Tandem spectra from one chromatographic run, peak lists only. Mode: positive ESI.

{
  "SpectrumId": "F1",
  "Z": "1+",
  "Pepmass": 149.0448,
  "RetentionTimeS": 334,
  "data": [[149.0448,66],[121.0384,29],[121.0282,89],[93.9911,17],[93.0705,18],[93.0372,32],[91.0575,100],[75.0265,30],[73.0471,52],[65.0391,20]]
}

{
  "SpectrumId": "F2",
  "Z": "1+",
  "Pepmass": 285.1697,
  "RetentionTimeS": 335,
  "data": [[237.0970,18],[221.1022,5],[171.0138,100],[155.0189,20],[153.0032,9]]
}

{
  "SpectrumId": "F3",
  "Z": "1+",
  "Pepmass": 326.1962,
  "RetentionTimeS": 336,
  "data": [[303.1801,20],[237.0970,38],[221.1016,11],[219.0855,5],[171.0138,100],[155.0190,21],[153.0031,11]]
}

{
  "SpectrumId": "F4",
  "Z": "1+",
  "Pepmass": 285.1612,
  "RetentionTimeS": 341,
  "data": [[285.1609,100],[253.1337,4],[237.0977,4],[229.0991,25],[211.0877,6],[197.0728,4],[173.0367,6],[171.0139,20],[57.0705,16],[55.0552,2]]
}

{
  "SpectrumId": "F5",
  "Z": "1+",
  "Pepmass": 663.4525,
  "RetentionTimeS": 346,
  "data": [[607.3911,10],[551.3284,37],[495.2648,100],[439.2029,67],[383.1407,52],[327.0774,52],[224.9885,6],[57.0704,25]]
}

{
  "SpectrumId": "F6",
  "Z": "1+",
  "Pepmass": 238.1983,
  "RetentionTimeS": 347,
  "data": [[215.1816,11],[133.1042,100],[115.0941,31],[93.0371,21],[91.0578,87],[77.0422,24],[75.0265,13],[73.0475,28],[61.0111,11],[59.0317,13]]
}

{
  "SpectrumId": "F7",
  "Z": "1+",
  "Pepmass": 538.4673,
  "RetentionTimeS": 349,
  "data": [[342.1733,4],[303.3173,5],[219.2660,5],[117.1152,4],[93.1157,4],[88.0686,4],[74.0970,100],[57.0705,12]]
}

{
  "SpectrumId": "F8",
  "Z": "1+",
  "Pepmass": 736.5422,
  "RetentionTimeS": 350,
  "data": [[551.3282,7],[495.2649,12],[439.2024,6],[74.0969,100],[57.0705,15]]
}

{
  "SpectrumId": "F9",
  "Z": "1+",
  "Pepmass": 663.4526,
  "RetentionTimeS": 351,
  "data": [[607.3908,7],[551.3269,36],[495.2652,100],[439.2028,70],[383.1403,52],[327.0775,40],[57.0705,24],[55.0280,4]]
}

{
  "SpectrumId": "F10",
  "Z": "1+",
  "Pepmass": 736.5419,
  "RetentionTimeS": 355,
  "data": [[551.3278,6],[495.2649,11],[439.2026,6],[383.1394,5],[74.0969,100],[57.0705,14]]
}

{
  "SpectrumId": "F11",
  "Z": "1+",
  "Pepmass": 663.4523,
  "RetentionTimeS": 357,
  "data": [[607.3875,8],[551.3275,39],[495.2650,100],[439.2027,62],[383.1399,46],[327.0775,35],[57.0705,24]]
}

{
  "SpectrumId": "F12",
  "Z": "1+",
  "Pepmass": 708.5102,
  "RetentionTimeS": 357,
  "data": [[663.4514,8],[607.3900,34],[551.3280,53],[495.2652,100],[439.2024,62],[383.1402,41],[327.0775,24],[57.0705,16]]
}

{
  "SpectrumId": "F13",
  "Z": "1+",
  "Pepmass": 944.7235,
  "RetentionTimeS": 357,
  "data": [[663.4526,6],[607.3899,28],[551.3276,55],[495.2650,100],[439.2024,59],[383.1400,43],[327.0776,23]]
}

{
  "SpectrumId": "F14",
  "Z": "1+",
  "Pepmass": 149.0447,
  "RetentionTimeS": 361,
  "data": [[149.0450,49],[140.1012,34],[121.0379,28],[121.0278,77],[93.0368,50],[91.0575,100],[90.1009,30],[75.0261,34],[65.0393,32]]
}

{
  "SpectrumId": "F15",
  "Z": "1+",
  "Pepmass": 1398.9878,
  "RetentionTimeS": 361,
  "data": [[663.4527,38],[607.3917,53],[551.3294,53],[495.2652,100],[439.2027,61],[386.8849,5],[383.1391,30],[327.0767,14],[303.3264,10],[167.1057,5]]
}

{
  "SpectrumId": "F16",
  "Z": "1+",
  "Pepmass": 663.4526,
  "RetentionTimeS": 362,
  "data": [[607.3904,7],[551.3274,35],[495.2647,100],[439.2024,67],[383.1399,49],[327.0774,37],[57.0705,24]]
}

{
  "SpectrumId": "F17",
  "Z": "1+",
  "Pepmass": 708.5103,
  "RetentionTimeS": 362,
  "data": [[663.4533,7],[607.3900,28],[551.3275,48],[495.2648,100],[439.2025,63],[383.1399,43],[327.0775,25],[57.0705,16]]
}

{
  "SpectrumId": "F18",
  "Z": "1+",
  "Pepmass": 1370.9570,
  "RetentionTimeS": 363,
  "data": [[663.4528,32],[607.3900,50],[551.3276,55],[495.2649,100],[439.2025,53],[383.1401,29],[327.0773,11]]
}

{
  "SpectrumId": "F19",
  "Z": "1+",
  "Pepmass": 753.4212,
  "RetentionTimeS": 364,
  "data": [[685.4335,100],[302.0816,5],[225.0052,7],[75.1001,6],[74.0969,52],[72.0814,13],[60.9397,5],[57.0704,6]]
}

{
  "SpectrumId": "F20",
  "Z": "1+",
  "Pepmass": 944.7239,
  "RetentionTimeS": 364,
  "data": [[663.4443,7],[607.3899,31],[551.3273,57],[495.2654,100],[439.2025,57],[383.1399,48],[327.0775,23],[303.3154,5]]
}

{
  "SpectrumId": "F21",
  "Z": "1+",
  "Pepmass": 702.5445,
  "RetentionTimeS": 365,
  "data": [[611.4397,25],[527.3842,19],[514.6205,6],[499.3198,12],[471.3247,8],[303.3408,8],[203.8555,6],[105.8778,6],[74.0969,100],[57.0704,15]]
}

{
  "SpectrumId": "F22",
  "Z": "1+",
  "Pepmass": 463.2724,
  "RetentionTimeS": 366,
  "data": [[463.2748,100],[407.2121,6],[327.2274,14],[303.3337,13],[286.9131,6],[243.1344,20],[220.8189,5],[194.1637,6],[138.9927,6],[116.1329,6]]
}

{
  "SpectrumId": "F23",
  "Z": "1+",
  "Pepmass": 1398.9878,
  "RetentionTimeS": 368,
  "data": [[663.4532,38],[607.3895,49],[551.3278,56],[495.2649,100],[439.2025,60],[383.1405,36],[327.0783,10],[219.9563,5]]
}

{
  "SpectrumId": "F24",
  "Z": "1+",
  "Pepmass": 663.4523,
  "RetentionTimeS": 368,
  "data": [[607.3904,8],[551.3274,35],[495.2648,100],[439.2024,64],[383.1399,51],[327.0774,38],[57.0705,23],[55.0281,4]]
}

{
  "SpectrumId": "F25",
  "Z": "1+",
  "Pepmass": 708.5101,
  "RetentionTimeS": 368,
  "data": [[663.4514,8],[607.3902,32],[551.3273,56],[495.2648,100],[439.2025,63],[383.1400,47],[327.0775,24],[57.0705,18]]
}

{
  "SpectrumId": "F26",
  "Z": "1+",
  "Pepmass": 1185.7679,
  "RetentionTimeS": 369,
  "data": [[1132.7172,6],[955.2769,6],[523.3234,100],[463.3051,36],[365.2657,12],[319.7772,7],[220.9365,9],[202.2242,6],[110.8646,5]]
}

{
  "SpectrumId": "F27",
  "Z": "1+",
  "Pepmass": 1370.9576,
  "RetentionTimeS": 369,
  "data": [[664.4567,26],[663.4528,29],[608.3934,35],[607.3904,44],[552.3306,32],[551.3276,51],[496.2686,52],[495.2650,100],[439.2026,56],[383.1400,31]]
}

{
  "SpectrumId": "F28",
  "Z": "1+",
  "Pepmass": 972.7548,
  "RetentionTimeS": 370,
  "data": [[663.4575,4],[607.3899,27],[551.3272,52],[495.2649,100],[439.2025,63],[383.1400,42],[327.0774,23]]
}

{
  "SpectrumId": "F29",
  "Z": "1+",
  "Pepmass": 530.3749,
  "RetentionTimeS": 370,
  "data": [[457.2849,6],[401.2232,33],[345.1601,12],[74.0969,100],[57.0705,11]]
}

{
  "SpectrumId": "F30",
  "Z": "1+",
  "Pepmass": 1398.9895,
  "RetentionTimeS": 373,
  "data": [[663.4522,28],[608.3935,35],[607.3918,40],[552.3320,28],[551.3283,45],[496.2695,49],[495.2648,100],[440.2070,26],[439.2030,61],[383.1393,33]]
}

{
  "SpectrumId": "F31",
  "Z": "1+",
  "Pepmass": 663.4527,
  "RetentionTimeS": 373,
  "data": [[607.3903,7],[551.3274,36],[495.2647,100],[439.2025,65],[383.1399,52],[327.0774,42],[57.0705,25]]
}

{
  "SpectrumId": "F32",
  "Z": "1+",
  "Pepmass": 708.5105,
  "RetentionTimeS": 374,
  "data": [[663.4525,8],[607.3902,35],[551.3274,56],[495.2649,100],[439.2025,61],[383.1399,41],[327.0771,23],[57.0705,16]]
}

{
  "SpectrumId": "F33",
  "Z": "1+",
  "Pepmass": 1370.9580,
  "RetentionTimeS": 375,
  "data": [[664.4562,30],[663.4536,29],[608.3925,39],[607.3898,45],[552.3307,33],[551.3288,52],[496.2692,51],[495.2649,100],[439.2026,53],[383.1394,32]]
}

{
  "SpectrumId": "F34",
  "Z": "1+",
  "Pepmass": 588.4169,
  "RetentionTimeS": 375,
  "data": [[459.2623,6],[403.2026,13],[347.1401,6],[291.0760,5],[74.0969,100],[57.0705,12]]
}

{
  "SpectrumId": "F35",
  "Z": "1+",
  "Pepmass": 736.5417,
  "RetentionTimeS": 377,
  "data": [[551.3277,5],[495.2652,11],[439.2022,6],[74.0969,100],[57.0705,13]]
}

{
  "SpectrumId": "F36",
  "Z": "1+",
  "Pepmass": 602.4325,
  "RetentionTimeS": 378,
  "data": [[473.2815,11],[417.2173,18],[361.1560,10],[305.0933,7],[74.0969,100],[57.0705,11]]
}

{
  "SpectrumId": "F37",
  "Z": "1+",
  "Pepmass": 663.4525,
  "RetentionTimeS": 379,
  "data": [[607.3898,8],[551.3275,36],[495.2648,100],[439.2025,68],[383.1399,48],[327.0774,34],[57.0705,23]]
}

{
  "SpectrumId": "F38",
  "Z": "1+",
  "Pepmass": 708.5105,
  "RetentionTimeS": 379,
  "data": [[663.4514,10],[607.3903,34],[551.3273,57],[495.2651,100],[439.2028,63],[383.1398,44],[327.0770,22],[57.0705,16]]
}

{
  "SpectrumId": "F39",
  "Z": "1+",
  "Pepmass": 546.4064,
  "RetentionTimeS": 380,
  "data": [[417.2543,9],[361.1920,20],[305.1298,9],[249.0670,4],[74.0969,100],[57.0705,11]]
}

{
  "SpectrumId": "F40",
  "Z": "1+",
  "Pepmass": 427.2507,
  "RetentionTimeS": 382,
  "data": [[427.2511,45],[297.0635,17],[281.0685,20],[265.0735,19],[247.0120,30],[232.9958,29],[229.0011,100],[214.9856,57],[213.0060,30],[198.9904,20]]
}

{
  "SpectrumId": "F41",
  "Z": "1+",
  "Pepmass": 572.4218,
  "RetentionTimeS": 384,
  "data": [[499.3327,9],[443.2699,29],[387.2074,15],[331.1448,9],[74.0969,100],[57.0705,12]]
}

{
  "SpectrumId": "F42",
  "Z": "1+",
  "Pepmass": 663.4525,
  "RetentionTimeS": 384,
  "data": [[607.3874,11],[551.3273,44],[495.2647,100],[439.2027,62],[383.1396,49],[327.0776,39],[57.0705,23],[55.0281,4]]
}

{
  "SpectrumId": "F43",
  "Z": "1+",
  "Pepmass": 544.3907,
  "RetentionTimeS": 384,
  "data": [[499.3316,24],[443.2707,100],[402.6597,5],[387.2077,56],[348.7649,5],[331.1442,34],[275.0832,5],[227.1232,5],[74.0968,6],[57.0705,6]]
}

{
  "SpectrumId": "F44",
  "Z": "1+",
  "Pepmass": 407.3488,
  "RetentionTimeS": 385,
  "data": [[407.3491,100],[219.2239,9],[219.1976,21],[172.1500,5],[162.0452,6],[83.0107,16],[73.8846,5]]
}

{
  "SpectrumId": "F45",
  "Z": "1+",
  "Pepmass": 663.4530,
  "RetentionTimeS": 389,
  "data": [[607.3910,6],[551.3274,41],[495.2652,100],[439.2029,62],[383.1405,50],[327.0774,44],[303.3238,7],[57.0705,26]]
}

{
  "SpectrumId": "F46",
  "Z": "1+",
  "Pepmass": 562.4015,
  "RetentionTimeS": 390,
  "data": [[489.3112,14],[433.2504,30],[377.1856,10],[303.3392,6],[74.0970,100],[57.0705,12]]
}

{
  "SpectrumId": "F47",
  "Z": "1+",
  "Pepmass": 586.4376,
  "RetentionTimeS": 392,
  "data": [[513.3432,6],[512.2878,4],[457.2843,23],[401.2224,35],[345.1611,17],[289.0964,9],[220.1263,14],[74.0969,100],[57.0705,17]]
}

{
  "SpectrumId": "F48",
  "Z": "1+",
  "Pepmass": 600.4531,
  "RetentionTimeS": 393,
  "data": [[527.3643,12],[471.3013,55],[415.2384,24],[359.1775,15],[303.1127,5],[74.0969,100],[57.0705,15]]
}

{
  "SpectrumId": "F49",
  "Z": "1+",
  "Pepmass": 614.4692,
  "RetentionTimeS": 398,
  "data": [[541.3788,18],[485.3170,49],[429.2548,28],[373.1921,18],[74.0969,100],[57.0705,14]]
}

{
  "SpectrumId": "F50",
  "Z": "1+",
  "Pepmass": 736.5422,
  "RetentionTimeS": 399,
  "data": [[607.3887,4],[551.3278,6],[495.2650,10],[439.2026,6],[74.0969,100],[57.0705,14]]
}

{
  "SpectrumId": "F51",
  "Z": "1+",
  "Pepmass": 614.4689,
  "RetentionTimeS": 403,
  "data": [[541.3798,14],[485.3182,48],[429.2556,32],[373.1921,12],[317.1292,7],[74.0969,100],[57.9202,4],[57.0705,14]]
}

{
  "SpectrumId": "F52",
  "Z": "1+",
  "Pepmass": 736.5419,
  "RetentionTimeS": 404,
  "data": [[663.4532,8],[607.3897,10],[551.3276,17],[495.2653,13],[439.2042,7],[383.1394,5],[74.0969,100],[57.0705,15]]
}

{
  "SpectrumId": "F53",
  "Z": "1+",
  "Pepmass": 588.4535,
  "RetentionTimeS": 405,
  "data": [[520.2618,5],[515.3665,10],[459.3022,28],[403.2386,53],[347.1775,24],[303.3234,4],[291.1143,7],[220.1709,5],[74.0969,100],[57.0705,14]]
}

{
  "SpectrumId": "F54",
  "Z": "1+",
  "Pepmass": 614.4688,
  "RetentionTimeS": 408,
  "data": [[541.3771,13],[485.3163,37],[429.2543,100],[373.1917,37],[317.1282,14],[303.3333,5],[218.9327,17],[74.0969,80],[57.0705,14]]
}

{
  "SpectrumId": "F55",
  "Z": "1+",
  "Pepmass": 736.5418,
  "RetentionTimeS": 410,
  "data": [[663.4521,22],[607.3898,26],[551.3271,45],[495.2646,22],[439.2024,9],[345.1602,6],[74.0969,100],[57.0704,17]]
}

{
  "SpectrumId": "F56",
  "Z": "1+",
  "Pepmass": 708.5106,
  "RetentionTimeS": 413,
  "data": [[663.4515,47],[607.3912,62],[551.3276,100],[495.2650,60],[439.1991,26],[383.1371,10],[345.1592,15],[303.3385,8],[289.0981,10],[57.0704,16]]
}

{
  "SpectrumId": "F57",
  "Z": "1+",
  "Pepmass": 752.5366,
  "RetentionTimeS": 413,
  "data": [[661.4292,8],[605.3721,11],[549.3092,8],[493.2472,8],[437.1831,6],[303.3370,6],[74.0969,100],[57.0706,14]]
}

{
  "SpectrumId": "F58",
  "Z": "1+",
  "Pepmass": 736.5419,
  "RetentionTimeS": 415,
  "data": [[663.4525,18],[607.3902,20],[551.3273,35],[495.2652,21],[439.2029,9],[345.1612,6],[74.0969,100],[57.0705,16]]
}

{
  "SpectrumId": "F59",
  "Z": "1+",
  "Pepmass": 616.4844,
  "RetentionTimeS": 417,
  "data": [[487.3304,21],[431.2694,51],[375.2072,18],[349.9345,5],[319.1440,13],[223.7461,9],[74.0969,100],[74.0450,5],[57.0704,14]]
}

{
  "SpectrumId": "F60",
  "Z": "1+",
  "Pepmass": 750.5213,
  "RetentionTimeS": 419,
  "data": [[727.9781,4],[390.9832,4],[379.1095,5],[303.3303,7],[218.7960,20],[74.0969,100],[57.0705,14]]
}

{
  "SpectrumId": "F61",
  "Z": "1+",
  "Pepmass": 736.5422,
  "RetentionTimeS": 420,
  "data": [[663.4524,12],[607.3904,12],[551.3281,19],[495.2649,16],[439.2016,8],[74.0969,100],[57.0705,15]]
}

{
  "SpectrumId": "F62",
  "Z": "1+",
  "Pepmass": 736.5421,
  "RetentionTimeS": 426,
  "data": [[663.4488,6],[607.3919,9],[551.3261,11],[495.2664,13],[439.2000,8],[74.0969,100],[57.0705,13]]
}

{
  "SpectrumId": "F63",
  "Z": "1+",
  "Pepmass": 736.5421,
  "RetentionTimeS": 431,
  "data": [[663.4494,6],[607.3881,8],[551.3293,13],[495.2631,11],[439.2023,8],[383.1389,5],[74.0969,100],[57.0704,15]]
}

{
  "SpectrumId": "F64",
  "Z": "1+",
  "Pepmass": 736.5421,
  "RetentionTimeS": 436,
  "data": [[607.3932,8],[551.3287,10],[495.2637,17],[439.2029,12],[383.1396,7],[327.0777,4],[74.0969,100],[57.0705,17]]
}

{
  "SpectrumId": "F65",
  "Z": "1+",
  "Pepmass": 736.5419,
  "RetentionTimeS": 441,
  "data": [[551.3295,12],[495.2653,13],[439.2017,9],[74.0969,100],[57.0704,16]]
}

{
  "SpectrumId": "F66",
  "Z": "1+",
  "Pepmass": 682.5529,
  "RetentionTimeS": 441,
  "data": [[215.0830,14],[159.0201,10],[74.0969,100],[57.0705,12]]
}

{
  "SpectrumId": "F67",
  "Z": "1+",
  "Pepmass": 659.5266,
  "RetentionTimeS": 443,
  "data": [[586.4370,22],[530.3743,41],[474.3121,100],[418.2495,50],[362.1872,32],[306.1248,15],[74.0969,47],[57.0704,14]]
}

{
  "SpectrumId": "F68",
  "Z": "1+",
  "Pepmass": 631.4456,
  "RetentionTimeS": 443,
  "data": [[530.3682,20],[474.3127,46],[418.2478,16],[393.0500,6],[362.1874,13],[293.1273,100],[225.0013,9],[115.0539,5]]
}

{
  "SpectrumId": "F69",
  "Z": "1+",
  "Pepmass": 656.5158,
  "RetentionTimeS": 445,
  "data": [[583.4234,17],[527.3623,43],[471.3020,100],[415.2380,36],[359.1759,13],[353.8179,4],[303.3370,7],[293.9906,5],[74.0969,90],[57.0705,19]]
}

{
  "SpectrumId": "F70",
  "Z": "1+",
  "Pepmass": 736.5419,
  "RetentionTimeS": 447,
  "data": [[607.3871,5],[551.3293,8],[495.2660,11],[439.2002,6],[383.1392,5],[74.0969,100],[57.0705,17]]
}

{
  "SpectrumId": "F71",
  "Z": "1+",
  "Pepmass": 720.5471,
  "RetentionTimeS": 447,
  "data": [[647.4588,22],[591.3958,45],[535.3328,100],[479.2705,34],[423.2071,19],[367.1431,5],[303.3167,6],[218.2794,17],[74.0969,41],[57.0707,10]]
}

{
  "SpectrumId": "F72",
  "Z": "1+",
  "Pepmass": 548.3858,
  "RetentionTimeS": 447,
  "data": [[303.3222,4],[74.0969,100],[57.0705,14]]
}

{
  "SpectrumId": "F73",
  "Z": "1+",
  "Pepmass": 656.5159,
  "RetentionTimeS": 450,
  "data": [[627.5261,6],[583.4257,12],[527.3654,39],[471.3007,58],[415.2375,22],[359.1750,8],[223.8384,8],[74.0968,100],[69.0704,8],[57.0705,16]]
}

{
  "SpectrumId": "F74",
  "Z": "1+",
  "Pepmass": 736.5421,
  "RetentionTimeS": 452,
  "data": [[607.3855,5],[551.3293,9],[495.2671,10],[439.2019,7],[383.1401,6],[74.0969,100],[57.0705,13]]
}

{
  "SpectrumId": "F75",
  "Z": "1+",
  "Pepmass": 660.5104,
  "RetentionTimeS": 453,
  "data": [[419.2334,7],[363.1714,25],[307.1091,14],[251.0451,10],[218.9178,4],[218.8954,7],[74.0969,100],[57.0704,14]]
}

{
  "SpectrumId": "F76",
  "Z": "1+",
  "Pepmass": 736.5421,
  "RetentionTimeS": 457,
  "data": [[607.3881,7],[551.3270,8],[495.2665,13],[439.2004,6],[383.1399,5],[327.0762,4],[74.0969,100],[57.0705,14]]
}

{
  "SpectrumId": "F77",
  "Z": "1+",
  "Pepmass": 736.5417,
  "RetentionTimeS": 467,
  "data": [[607.3871,7],[551.3246,6],[495.2610,11],[440.1083,4],[439.2000,9],[383.1378,7],[224.9933,5],[74.0969,100],[57.0705,11]]
}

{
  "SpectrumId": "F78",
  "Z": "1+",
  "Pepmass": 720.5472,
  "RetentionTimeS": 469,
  "data": [[647.4525,13],[591.3945,43],[535.3331,100],[479.2702,33],[423.2073,16],[385.2271,10],[367.1454,4],[74.0969,90],[57.0704,15]]
}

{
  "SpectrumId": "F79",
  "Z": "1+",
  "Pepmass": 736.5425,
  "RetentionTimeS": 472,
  "data": [[551.3273,9],[495.2647,13],[439.2024,10],[383.1410,7],[223.7493,6],[74.0970,100],[57.0706,15]]
}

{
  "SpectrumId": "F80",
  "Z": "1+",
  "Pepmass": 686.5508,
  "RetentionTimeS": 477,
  "data": [[523.2223,4],[445.2741,8],[389.2083,16],[333.1483,9],[286.2736,4],[239.1054,6],[224.9860,7],[135.0914,4],[74.0969,100],[57.0705,30]]
}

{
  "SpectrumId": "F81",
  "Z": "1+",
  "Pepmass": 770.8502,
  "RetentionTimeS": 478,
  "data": [[362.9257,9],[294.9391,5],[226.9512,100],[226.9254,5],[158.9639,55],[90.9771,61]]
}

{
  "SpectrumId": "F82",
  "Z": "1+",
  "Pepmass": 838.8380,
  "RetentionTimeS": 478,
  "data": [[362.9257,21],[294.9402,6],[226.9514,100],[158.9639,47],[90.9770,48]]
}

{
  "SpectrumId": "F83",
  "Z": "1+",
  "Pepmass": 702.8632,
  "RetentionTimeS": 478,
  "data": [[362.9239,6],[226.9512,100],[158.9640,66],[90.9771,73]]
}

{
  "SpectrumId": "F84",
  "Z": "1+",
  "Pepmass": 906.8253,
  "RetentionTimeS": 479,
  "data": [[430.9122,9],[362.9266,18],[294.9376,5],[226.9512,100],[224.9928,4],[158.9639,49],[90.9771,49]]
}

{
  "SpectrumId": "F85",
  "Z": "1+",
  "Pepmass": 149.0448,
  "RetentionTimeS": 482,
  "data": [[149.0454,55],[121.0282,81],[108.0553,40],[107.0608,32],[104.0111,27],[93.0371,44],[91.0578,100],[75.0268,50],[73.0473,45],[67.0296,34]]
}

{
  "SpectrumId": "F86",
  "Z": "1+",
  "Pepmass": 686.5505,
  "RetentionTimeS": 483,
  "data": [[574.8297,7],[445.2703,10],[389.2097,12],[333.1491,12],[220.9575,15],[183.0442,6],[148.9557,5],[74.0970,100],[59.9583,6],[57.0705,30]]
}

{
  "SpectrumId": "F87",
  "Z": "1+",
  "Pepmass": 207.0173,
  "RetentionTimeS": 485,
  "data": [[184.0016,13],[165.1130,7],[133.9745,56],[116.9719,10],[115.9642,100]]
}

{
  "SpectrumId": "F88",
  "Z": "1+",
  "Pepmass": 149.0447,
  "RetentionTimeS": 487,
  "data": [[149.0448,32],[121.0390,15],[121.0284,42],[93.0368,40],[92.0699,13],[91.0578,100],[75.0266,27],[73.0472,41],[65.0393,12]]
}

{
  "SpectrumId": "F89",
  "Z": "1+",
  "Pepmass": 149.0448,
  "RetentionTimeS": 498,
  "data": [[149.0440,69],[121.0284,43],[115.9173,13],[107.8738,12],[93.0368,48],[91.0578,100],[75.0265,26],[73.0474,52],[62.0844,13]]
}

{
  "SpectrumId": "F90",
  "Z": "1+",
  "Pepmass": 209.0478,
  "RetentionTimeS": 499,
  "data": [[203.9377,100],[185.9278,11],[117.9586,9],[64.0074,9]]
}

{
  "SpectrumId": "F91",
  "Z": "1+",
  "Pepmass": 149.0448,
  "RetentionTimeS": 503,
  "data": [[149.0446,54],[121.0377,10],[121.0288,47],[115.9709,10],[93.0369,44],[91.0578,100],[75.0268,25],[73.0472,37],[65.0392,19]]
}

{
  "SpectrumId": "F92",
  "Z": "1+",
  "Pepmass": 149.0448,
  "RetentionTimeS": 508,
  "data": [[149.0447,45],[121.0285,25],[115.9701,17],[113.9636,11],[107.9056,14],[93.0368,47],[91.0579,100],[75.0266,17],[73.0472,42],[65.0389,14]]
}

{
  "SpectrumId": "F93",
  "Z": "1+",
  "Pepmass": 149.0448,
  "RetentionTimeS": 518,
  "data": [[149.0448,61],[125.9169,10],[121.0283,35],[116.9656,16],[115.9701,21],[93.0371,61],[91.0578,100],[75.0268,16],[73.0472,41]]
}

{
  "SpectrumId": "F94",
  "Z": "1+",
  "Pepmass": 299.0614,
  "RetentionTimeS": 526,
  "data": [[299.0614,100],[285.0267,24],[283.0293,15],[268.9982,7],[91.0576,12],[80.0344,6],[58.0409,6]]
}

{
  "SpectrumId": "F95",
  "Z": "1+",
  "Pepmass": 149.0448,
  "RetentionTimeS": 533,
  "data": [[149.0441,43],[143.9267,9],[121.0283,34],[115.9700,17],[107.9061,10],[93.0367,42],[91.0578,100],[75.0268,20],[73.0474,38]]
}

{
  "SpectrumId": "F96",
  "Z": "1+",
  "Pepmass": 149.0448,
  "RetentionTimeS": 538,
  "data": [[149.0442,51],[121.0389,11],[121.0284,31],[115.9697,18],[93.0371,47],[91.0577,100],[79.9490,11],[75.0265,20],[73.0472,33],[65.0391,18]]
}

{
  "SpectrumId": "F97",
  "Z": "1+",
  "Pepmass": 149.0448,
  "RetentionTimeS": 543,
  "data": [[149.0446,55],[143.9268,10],[131.0321,13],[121.0647,12],[121.0283,30],[115.9706,19],[93.0371,56],[91.0577,100],[75.0266,20],[73.0473,44]]
}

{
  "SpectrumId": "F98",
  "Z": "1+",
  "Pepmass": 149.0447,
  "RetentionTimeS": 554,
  "data": [[149.0451,63],[121.0286,36],[115.9700,16],[93.0371,50],[91.0577,100],[75.0266,24],[73.0473,39],[65.0390,11]]
}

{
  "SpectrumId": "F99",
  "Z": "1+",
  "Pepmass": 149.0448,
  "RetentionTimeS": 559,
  "data": [[149.0450,54],[138.9862,11],[121.0285,26],[116.9659,11],[115.9703,23],[107.9063,12],[93.0369,49],[91.0579,100],[75.0267,25],[73.0474,40]]
}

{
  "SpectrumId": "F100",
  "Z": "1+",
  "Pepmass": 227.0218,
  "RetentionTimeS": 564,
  "data": [[227.0208,100],[222.7573,56],[211.5407,26],[199.3954,28],[140.7777,27],[108.3674,24]]
}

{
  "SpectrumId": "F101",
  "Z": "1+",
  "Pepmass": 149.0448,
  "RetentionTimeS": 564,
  "data": [[149.0447,65],[131.0317,10],[121.0281,33],[115.9702,11],[93.0370,57],[91.0578,100],[75.0264,23],[73.0473,47]]
}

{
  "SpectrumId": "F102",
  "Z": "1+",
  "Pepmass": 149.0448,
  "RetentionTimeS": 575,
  "data": [[149.0449,45],[138.9867,8],[121.0284,23],[93.0373,47],[91.0578,100],[75.0266,20],[73.0473,37],[51.0094,6]]
}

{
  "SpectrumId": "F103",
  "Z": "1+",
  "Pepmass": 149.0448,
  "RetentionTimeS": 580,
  "data": [[149.0450,57],[143.9275,11],[121.0644,12],[121.0283,31],[115.9704,16],[93.0373,57],[91.0578,100],[75.0266,30],[73.0472,36]]
}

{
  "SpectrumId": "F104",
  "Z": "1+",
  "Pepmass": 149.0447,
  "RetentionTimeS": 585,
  "data": [[149.0437,63],[138.9864,13],[121.0389,10],[121.0283,32],[107.9068,11],[93.0372,53],[91.0577,100],[75.0266,31],[73.0474,44],[65.0395,12]]
}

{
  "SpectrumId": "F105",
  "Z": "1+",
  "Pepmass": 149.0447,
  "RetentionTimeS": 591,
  "data": [[149.0447,61],[133.0149,13],[131.0330,9],[121.0285,21],[115.9699,18],[93.0374,52],[91.0577,100],[75.0265,34],[73.0471,36],[65.0389,13]]
}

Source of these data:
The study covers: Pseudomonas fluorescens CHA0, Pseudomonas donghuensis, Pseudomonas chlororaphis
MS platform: Q Exactive HF
Preparation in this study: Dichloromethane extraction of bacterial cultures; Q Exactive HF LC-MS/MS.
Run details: extract: dichloromethane
Study: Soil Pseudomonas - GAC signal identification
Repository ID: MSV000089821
